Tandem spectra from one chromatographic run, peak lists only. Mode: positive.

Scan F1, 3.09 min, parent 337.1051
93.0310 61
138.0610 51
147.0294 61
177.0079 55
178.0620 61
179.1074 55
208.0750 72
213.0751 76
215.0699 65
276.9186 51
279.0821 84
283.0359 68
283.0919 88
299.0550 55
307.1237 119
312.9236 131
319.0485 74
326.0491 65
326.1471 53
334.9088 57
335.1627 63
337.1019 999

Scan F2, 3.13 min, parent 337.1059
105.0204 434
107.0814 376
135.9426 449
147.0517 579
157.0605 347
175.0373 666
186.0885 405
207.0648 999
214.1257 376
216.0799 376
242.1152 362
266.9317 434
266.9890 478
294.9223 434
295.9140 362
296.0708 420
305.0915 434
311.1042 478
312.0966 463
317.1438 391
320.1756 405
335.3581 391

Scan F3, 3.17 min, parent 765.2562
207.0678 81
421.2037 142
422.2109 53
439.2166 112
457.2302 81
465.1935 116
475.1826 51
483.2059 279
493.1564 75
493.1912 88
501.2199 82
511.1652 58
519.1766 101
519.2250 61
539.1636 52
581.1771 92
599.1791 87
701.2141 999
702.2165 277
703.2096 59
719.2251 157
720.2339 62

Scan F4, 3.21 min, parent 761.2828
207.0655 118
337.1154 38
369.1633 37
370.1615 42
421.2058 52
439.2173 59
501.2132 46
529.1839 96
533.2117 43
571.2009 152
572.2036 50
581.1753 38
589.2121 463
590.2143 128
591.2138 44
657.2517 52
675.2459 393
676.2523 127
701.2153 176
719.2289 52
758.7788 44
761.2871 999

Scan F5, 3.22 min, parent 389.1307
124.9931 159
158.9967 191
165.0947 234
177.0568 174
187.0743 156
191.0261 184
201.0071 195
204.0619 213
207.0665 475
213.0611 213
229.0900 170
245.0353 209
248.0775 220
255.0715 418
256.0841 301
265.0892 259
275.0526 184
276.0690 337
285.0818 999
294.0934 287
305.0533 156
337.1051 680

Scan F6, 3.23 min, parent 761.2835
173.1009 49
177.0518 57
207.0685 134
208.0731 43
269.0760 43
328.1082 42
369.1193 100
421.2037 46
529.1857 84
532.1906 44
571.2003 170
572.2374 60
589.2112 323
591.2095 55
675.2512 274
676.2576 88
678.2608 59
701.2078 201
702.2214 85
719.2186 71
758.2838 50
761.2848 999

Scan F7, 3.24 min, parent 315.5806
102.9655 68
109.0639 81
119.0499 173
137.0576 317
147.0451 155
149.0590 325
165.0554 999
175.0426 393
195.0125 68
207.0659 404
228.1008 73
240.9483 89
245.0536 68
247.0961 87
253.0702 87
257.0817 87
259.0475 144
276.0774 139
295.0593 325
295.2671 81
304.0640 624
313.0651 155

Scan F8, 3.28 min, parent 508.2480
110.0727 70
130.0635 94
131.0668 50
132.0839 52
134.0872 50
159.0904 70
195.0885 86
199.0905 54
207.0670 109
221.1896 81
224.1150 51
229.0896 53
235.1172 189
242.1231 93
281.0799 140
289.0485 57
297.1536 64
299.0828 72
325.1482 56
459.1746 61
499.2454 92
508.2481 999

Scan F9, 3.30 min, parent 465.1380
119.0488 72
121.0664 116
145.1031 236
147.0418 79
147.1098 83
185.0667 83
188.0688 81
201.1627 416
202.1704 104
217.0597 111
229.0874 95
233.0956 86
272.0732 74
317.0675 76
323.0643 86
327.0966 88
405.1746 74
421.1442 488
422.1469 173
440.1566 72
448.1254 123
465.1335 999

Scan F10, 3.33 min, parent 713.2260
175.0388 170
183.0657 399
207.0657 999
208.0681 135
351.1068 54
369.1174 314

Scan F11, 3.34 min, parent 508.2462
86.0973 142
105.0618 110
159.0939 110
188.0674 139
195.0951 151
199.1458 122
251.0679 210
259.1010 122
264.1115 130
281.0793 486
282.0789 210
289.0539 190
299.0938 246
341.1712 101
432.8213 98
452.1477 151
474.4359 113
488.1787 145
494.2583 127
494.7502 125
498.2551 107
508.2491 999

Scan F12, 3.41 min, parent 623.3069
151.0406 153
175.0397 215
175.1130 105
193.1235 105
199.1146 112
207.0668 999
209.0970 129
259.0948 119
307.1739 119
323.2030 117
365.2207 105
369.1216 134
383.2230 265
425.2351 203
443.2444 563
444.2403 224
461.2587 959
462.2551 267
463.2809 129
545.2797 112
621.2778 150
623.3008 350

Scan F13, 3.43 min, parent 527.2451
175.0368 46
185.0393 34
187.1498 28
207.0650 37
208.0716 68
209.0590 38
268.1051 31
277.0750 49
285.1174 32
286.0869 33
299.0906 50
326.0829 35
441.2477 43
447.1258 29
449.1517 29
459.5319 32
483.2557 160
484.2543 90
509.2375 60
524.1885 62
525.2347 67
527.2471 999

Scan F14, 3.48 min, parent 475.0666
130.0600 45
175.0387 136
183.7864 45
203.0686 113
203.1249 51
204.0728 69
229.0870 48
245.0828 105
251.0645 91
267.0620 323
268.0738 66
285.0750 295
286.0784 54
297.0711 52
327.0720 52
335.0848 47
339.0518 55
343.0520 74
371.0583 102
397.1080 44
439.0780 55
475.0681 999

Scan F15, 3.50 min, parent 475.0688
131.0888 63
145.0673 60
147.0459 77
175.0421 140
187.0379 68
203.0727 149
207.0657 174
229.0867 302
244.1118 79
245.0892 63
251.0748 125
264.1827 67
267.0641 198
285.0852 68
286.0790 73
321.1035 60
323.1336 58
343.0678 73
371.0604 87
459.2760 96
460.2784 60
475.0639 999

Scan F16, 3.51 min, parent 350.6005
149.0588 84
177.0074 96
189.0556 124
195.0155 100
201.0519 203
203.0239 201
209.0531 86
219.0154 84
243.1053 215
263.0574 98
264.0516 82
271.1806 79
272.0609 119
281.0679 219
290.0582 96
293.0905 100
301.0852 112
305.0853 250
308.0957 114
315.0823 999
324.0667 107
325.1048 275

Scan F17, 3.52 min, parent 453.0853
161.0837 105
175.0305 157
176.1554 87
187.0368 201
189.0536 90
194.1101 96
201.1283 114
203.0435 84
203.0686 999
204.0734 265
212.0686 117
243.1399 87
245.0777 638
253.0058 93
281.0730 93
288.0884 323
289.0929 143
367.1093 93
390.0560 93
417.6709 93
418.1909 90
423.1327 117

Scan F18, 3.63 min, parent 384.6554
105.0333 645
121.0289 100
177.0432 80
207.0660 164
208.0941 75
216.1057 105
226.1802 82
239.1059 82
272.0616 80
299.1354 102
308.0815 75
313.1311 100
326.1111 85
327.2090 105
331.1202 164
334.1441 92
347.1224 80
361.1653 112
361.6534 115
362.1384 194
377.9884 117
384.6530 999

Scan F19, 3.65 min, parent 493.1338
245.0813 999
246.0845 178
376.6718 48
493.1371 207

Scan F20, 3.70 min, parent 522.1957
231.0520 114
256.1337 418
257.1382 40
274.0724 999
275.0729 122

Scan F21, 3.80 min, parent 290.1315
130.0651 145
161.0720 87
181.0963 32
188.0434 36
198.0705 54
211.0720 31
229.0814 49
230.0408 40
230.0924 41
233.1064 217
245.0822 65
251.0705 29
266.2719 28
272.1006 31
273.0649 154
274.0641 45
275.0730 63
281.1469 39
287.0667 29
288.0645 54
288.0904 144
290.1290 999

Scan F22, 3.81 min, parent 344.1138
91.8822 109
163.0738 109
173.0173 133
195.0160 143
201.0386 99
238.0825 235
242.0461 105
251.0579 122
256.1036 150
258.0074 122
258.0421 163
259.1238 109
266.0830 401
294.9109 102
298.0170 109
301.0591 336
302.0622 153
305.9834 105
329.0892 102
331.1329 180
332.1424 156
344.1110 999

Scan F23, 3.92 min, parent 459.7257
135.0663 36
161.1341 29
187.0405 31
207.0601 64
229.0863 36
234.1158 56
256.1023 33
263.1317 29
269.1199 32
280.1373 46
297.1295 36
327.6559 30
332.1490 47
398.6685 29
398.8508 38
417.2250 29
445.7320 72
446.2254 52
450.7037 29
457.1640 67
458.1590 36
459.7264 999

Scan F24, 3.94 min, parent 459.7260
222.8598 43
229.0852 39
243.1062 226
244.1074 61
256.0963 42
261.0648 68
261.1155 89
269.1022 62
348.1508 53
350.1365 46
353.6701 44
363.6920 44
365.1874 43
367.0999 58
438.7185 54
440.1085 43
445.7460 51
446.2270 105
457.1478 49
457.1717 53
458.1370 40
459.7228 999

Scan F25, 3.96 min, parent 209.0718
84.9625 745
116.0070 491
125.9853 829
133.0245 609
142.0783 491
143.9998 440
145.0683 339
153.0683 440
159.0412 372
162.0044 643
162.8282 423
166.0326 779
176.0446 474
184.9708 677
185.0514 677
186.0521 508
186.9662 525
189.0579 525
197.0623 440
199.0856 389
200.0740 677
201.0521 999

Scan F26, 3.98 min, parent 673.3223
121.1038 191
162.0220 201
177.0565 191
179.0463 205
183.1168 225
196.1247 160
197.1348 222
207.0641 250
263.1869 212
303.2054 177
325.2152 347
326.2231 212
429.2278 309
447.2926 423
465.3039 992
466.2973 173
533.2400 999
534.2431 451
550.2231 187
569.3149 333
670.2145 232
673.3155 461

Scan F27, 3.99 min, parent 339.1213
136.1227 30
157.1066 30
161.1315 30
165.0560 42
188.0760 38
196.0515 41
202.0806 42
237.1212 50
238.7721 60
274.0874 42
278.0696 45
297.0714 109
302.9025 42
311.0357 38
312.0749 43
320.1688 42
321.1037 67
321.1897 59
331.0318 37
337.0011 43
337.1049 534
339.1226 999

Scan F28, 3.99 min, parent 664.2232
310.0711 87
340.1183 999
341.1194 162
502.1700 312
503.1712 63
664.2253 730

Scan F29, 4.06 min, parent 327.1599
123.0788 74
182.0718 79
185.0603 98
197.0563 74
204.0374 79
211.0773 91
239.0698 177
250.1141 69
252.0859 120
255.0762 125
256.0625 74
259.0957 71
271.0888 123
272.0919 233
283.1426 64
285.1088 101
286.1172 64
287.9050 61
303.0614 74
310.0843 76
325.1624 101
327.1570 999

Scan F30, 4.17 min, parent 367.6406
95.0496 113
98.9745 169
158.9983 781
171.1194 108
173.0973 100
177.0080 834
195.0182 124
219.0196 185
237.1679 126
265.1164 100
272.1177 277
285.1229 119
294.1316 223
307.1222 999
308.1335 148
316.1258 937
316.3785 99
317.1321 129
325.1294 496
326.1315 99
328.1411 143
351.2330 113

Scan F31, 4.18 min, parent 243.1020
130.0787 174
131.0490 364
146.0653 136
159.0425 125
169.0680 125
175.0416 228
177.0629 244
183.0747 130
187.0450 217
189.0555 999
190.0542 185
201.0560 510
202.0466 152
203.0731 250
210.0476 157
213.0574 299
216.0583 179
220.0287 141
226.9191 130
239.9338 136
241.0842 157
243.1004 673

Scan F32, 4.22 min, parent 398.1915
86.0969 22
120.0819 15
193.1328 16
229.1057 22
261.7957 15
263.0733 15
291.1172 20
302.1389 21
318.1085 22
320.1582 20
334.6815 22
354.9026 19
361.1743 15
374.7457 15
375.6708 30
380.6755 35
383.1809 22
384.1899 29
389.1854 87
389.6815 53
390.1824 48
398.1914 999

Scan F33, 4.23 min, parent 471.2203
141.9249 38
159.0428 32
165.0534 29
169.0816 75
202.1342 35
213.0072 28
215.0997 25
219.0172 28
227.0909 123
228.0616 28
229.0877 40
236.0999 31
245.1428 85
246.1226 30
267.1225 107
278.0882 26
349.1785 40
390.8974 38
413.1780 28
431.6615 28
466.2472 27
471.2180 999

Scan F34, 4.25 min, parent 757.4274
120.0830 51
147.0465 35
183.1152 39
196.1492 41
207.0628 73
217.1323 45
242.1496 41
245.1318 74
272.1601 32
276.1382 47
357.2664 30
373.1895 100
374.1943 83
382.2081 31
486.2522 34
486.2876 49
513.2548 47
616.3469 40
626.3260 123
627.3493 39
644.3351 58
757.4305 999

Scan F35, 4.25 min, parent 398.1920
127.1212 50
175.0328 73
280.1504 60
283.1543 55
284.0970 52
298.1233 48
301.1412 103
311.1676 50
313.1397 53
318.9126 55
327.6504 57
348.6588 57
349.0678 80
369.1722 123
375.1770 50
375.6831 63
380.6762 68
385.0133 53
389.1875 128
389.6756 65
390.1793 125
398.1927 999

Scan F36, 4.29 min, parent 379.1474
98.9753 101
116.9850 68
158.9968 315
161.0619 55
177.0071 568
195.0174 114
219.0192 60
235.0979 51
265.1075 45
272.1216 46
294.1313 45
303.1350 70
307.1217 426
308.1223 45
316.1271 628
317.1131 49
325.1304 347
338.1234 191
347.1273 999
348.1273 61
351.2339 76
359.1371 49

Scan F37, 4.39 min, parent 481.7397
251.0681 24
305.1261 17
355.1622 13
362.1856 13
381.1698 13
411.1957 15
416.2125 13
424.7212 15
457.7226 23
458.7344 30
459.2308 29
464.2098 13
466.7439 15
467.2365 23
467.7414 41
468.2504 21
472.7320 130
473.2319 56
473.7337 23
474.7381 45
475.2415 23
481.7375 999

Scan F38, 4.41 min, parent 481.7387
147.0443 13
155.1194 14
235.1305 27
243.1122 13
251.0644 40
296.1341 17
301.1671 13
305.1184 12
311.1343 12
334.1647 13
348.1857 14
359.6518 26
373.1562 13
411.2095 13
458.7322 28
466.7356 42
467.7392 35
468.3008 13
472.7323 118
473.2364 33
473.7249 16
481.7377 999

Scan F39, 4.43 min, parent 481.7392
149.0639 29
167.0751 139
193.0673 29
214.1010 31
235.1299 44
246.1412 31
251.0694 113
260.0879 46
327.6643 43
403.2086 29
407.6974 31
427.1788 39
432.1512 37
466.7234 52
467.2385 95
467.7437 54
468.7423 38
472.7271 101
473.2325 59
475.0613 32
475.2229 36
481.7383 999

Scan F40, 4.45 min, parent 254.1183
105.0338 999
150.0074 62
158.1030 54
165.0569 42
180.0976 72
212.9682 42
226.0897 138
226.1189 46
239.9322 50
242.0811 60
254.1205 862

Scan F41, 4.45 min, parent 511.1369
175.0392 23
184.0087 27
251.0655 60
254.1122 23
265.0882 38
267.1049 29
268.1028 59
269.0757 25
281.0826 210
282.0864 40
283.0921 23
286.0695 34
286.1194 31
299.0903 57
307.0930 47
308.0978 29
397.0702 23
442.1058 26
442.1328 23
457.1373 46
479.2206 29
511.1363 999

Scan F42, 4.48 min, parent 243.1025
131.0500 245
132.0554 60
155.0619 68
159.0478 63
169.1030 68
171.0807 58
172.0774 65
175.0367 85
176.9969 88
177.0542 78
179.0591 68
182.0612 63
183.0830 63
187.0417 260
187.0811 73
189.0574 533
201.0527 125
213.0813 90
215.0683 78
217.9422 63
230.9319 95
243.1053 999

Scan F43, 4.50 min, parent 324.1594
95.0527 41
105.0338 648
121.0647 53
145.0693 43
202.1331 80
211.0630 40
213.0902 65
229.0670 52
239.0728 59
260.1019 52
271.0979 108
279.7691 46
281.0337 59
281.0791 117
285.1192 77
290.9934 43
299.0914 49
301.0527 53
301.1181 55
308.1778 56
322.6586 49
324.1580 999

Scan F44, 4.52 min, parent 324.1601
87.8822 83
105.0345 857
106.0379 129
121.0992 83
149.0797 83
159.1109 78
185.1185 94
202.1277 236
239.0749 126
254.0889 75
255.0878 86
261.9128 83
271.1002 99
281.0743 365
290.1423 140
293.0365 81
298.8044 89
299.1020 91
300.0995 121
306.1587 140
308.1608 110
324.1573 999

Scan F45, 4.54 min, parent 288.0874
122.9569 57
134.0610 59
157.0539 62
159.0416 79
171.0584 74
175.0402 752
200.0776 82
213.0682 153
214.0629 109
216.0701 96
227.0656 92
229.0949 69
230.0354 67
242.0509 77
242.1193 180
243.0201 59
263.9022 77
266.0738 69
269.1185 445
273.0655 992
281.0364 59
288.0904 999

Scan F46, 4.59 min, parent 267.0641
120.0772 120
135.1215 85
136.0395 64
149.0610 73
161.0608 129
171.0477 85
177.0423 73
194.0759 76
203.9271 73
220.0867 82
223.0508 88
235.0572 64
235.0985 117
236.0654 93
237.0917 93
251.1981 96
252.0208 76
252.0784 105
256.0684 99
256.9328 85
265.1056 172
267.0612 999

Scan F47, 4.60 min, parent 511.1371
245.0822 92
265.0802 116
267.0639 999
268.0683 234
273.0661 42
281.0830 52
282.0614 54
285.0740 252
308.0954 43
509.2164 52
511.1370 79

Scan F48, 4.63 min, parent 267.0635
95.0833 68
131.0873 62
175.0101 73
175.0463 60
179.0627 46
209.1151 49
220.1210 54
221.0372 62
223.1372 62
239.0683 43
243.0969 106
250.1433 57
257.0732 68
265.1274 76
265.1681 57
267.0665 999

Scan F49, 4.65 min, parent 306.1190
95.9282 112
154.8194 118
157.1060 132
160.0019 89
161.0587 92
215.0773 121
229.1143 96
238.1076 199
243.0953 105
245.0785 257
248.8200 94
259.0977 145
267.0636 876
272.0999 177
279.0172 92
282.0725 125
283.1009 382
285.0753 279
289.0898 125
291.0706 999
293.0532 103
293.2278 101

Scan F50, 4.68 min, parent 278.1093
113.0585 190
114.0642 50
121.0079 40
121.0274 267
149.0480 45
152.9570 45
166.0500 999
167.0470 98
190.0539 59
218.0541 53
225.0411 49
236.9441 76
246.0760 46
254.1008 42
272.0410 59
275.0717 53
276.0916 47
278.1096 915

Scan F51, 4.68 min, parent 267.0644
86.0250 238
104.0326 70
105.0269 78
106.0407 50
113.0632 70
115.0540 56
117.0722 45
121.0284 72
123.0341 45
134.9402 41
144.0799 999
145.0814 227
156.8148 67
180.0664 534
181.0757 105
229.0907 52
242.9382 58
257.0680 110
264.9826 52
265.1341 114
267.0621 373

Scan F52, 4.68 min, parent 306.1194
92.9848 63
134.0604 999
198.1245 154
213.0574 87
220.0928 59
227.0760 66
227.1070 91
228.1167 63
252.0891 114
259.0984 387
260.0997 186
263.0596 97
267.0620 108
272.0738 142
275.0616 129
281.0760 273
283.1009 110
285.0669 95
287.0536 64
290.0911 95
302.0883 63
303.0533 100

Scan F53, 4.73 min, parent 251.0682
84.9570 62
141.0337 37
176.0448 37
180.9956 44
183.0739 55
184.9704 41
188.9723 28
199.0474 27
209.1673 30
229.1085 51
230.0879 41
232.9308 28
234.9538 32
247.0833 41
251.0664 999

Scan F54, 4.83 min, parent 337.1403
251.0971 43
264.0861 54
268.0952 51
273.0877 122
282.0950 999
283.1059 46
285.0990 96
291.0970 123
294.1053 306
305.1076 51
337.1382 172

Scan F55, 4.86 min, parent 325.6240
129.9882 264
149.0247 339
171.0813 349
175.0730 292
177.0660 311
181.0803 283
205.0842 349
206.0483 273
219.0919 264
229.0848 264
231.0560 415
237.0904 264
239.0661 726
241.0481 311
267.0805 283
271.0926 537
272.1061 283
282.0899 999
283.3059 273
297.1127 302
302.0931 613
312.0990 320

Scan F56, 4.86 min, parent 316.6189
95.0495 56
119.0865 48
131.0486 52
149.0614 261
161.0596 75
206.0802 52
207.0829 65
223.0319 44
223.0606 47
251.0978 66
260.1002 70
261.0876 67
268.1041 45
271.1129 48
273.0916 122
282.0954 999
283.0945 97
284.0979 78
291.1179 48
294.1070 217
296.0992 43
305.1074 68

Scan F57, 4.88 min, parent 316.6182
148.9920 132
149.0590 554
150.0638 213
155.0851 120
169.1043 186
175.0532 298
175.0753 178
195.0763 135
198.0800 132
199.0693 132
223.0287 151
229.0951 190
234.9684 190
249.0850 163
260.0949 120
265.0177 143
273.0981 147
281.8624 128
282.0941 999
283.1010 194
288.1102 124
294.1070 387

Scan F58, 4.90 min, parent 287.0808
134.0612 102
135.0641 105
201.0410 134
214.0519 162
215.0667 97
223.0743 114
224.0789 114
225.0776 410
228.0722 126
230.0449 138
241.0681 284
243.1063 110
244.0578 260
253.0766 333
257.0738 118
258.0753 154
259.0176 102
271.0852 455
272.0889 227
273.0596 459
275.0793 114
287.0809 999

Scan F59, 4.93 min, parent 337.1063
110.9897 42
118.0889 40
132.0526 33
178.1501 39
184.0742 35
202.0798 46
209.0477 33
226.0853 42
229.0840 65
260.9216 54
263.0042 31
268.0670 35
273.0670 39
282.0962 67
289.1414 33
294.1121 32
295.8864 42
310.0655 49
321.1995 31
324.1046 38
328.1240 43
337.1064 999

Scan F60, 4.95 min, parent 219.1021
81.0723 84
132.0848 84
137.0753 78
150.9965 92
163.0844 73
175.0385 68
175.0698 92
175.1493 86
176.0629 55
176.0808 60
176.9680 58
187.0651 65
193.0056 68
197.0598 60
198.0555 58
200.0248 60
201.0161 97
201.1642 68
203.0438 89
204.0793 110
215.0175 60
219.1041 999

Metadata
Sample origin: Citrus sinensis
Mass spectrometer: maXis 4G
Preparation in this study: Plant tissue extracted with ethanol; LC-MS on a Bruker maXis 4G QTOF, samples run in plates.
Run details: strain: Parson Brown; hlb disease rating: 4; health: Sick; material: Roots; genotype: rootstock: Sour Orange
Project: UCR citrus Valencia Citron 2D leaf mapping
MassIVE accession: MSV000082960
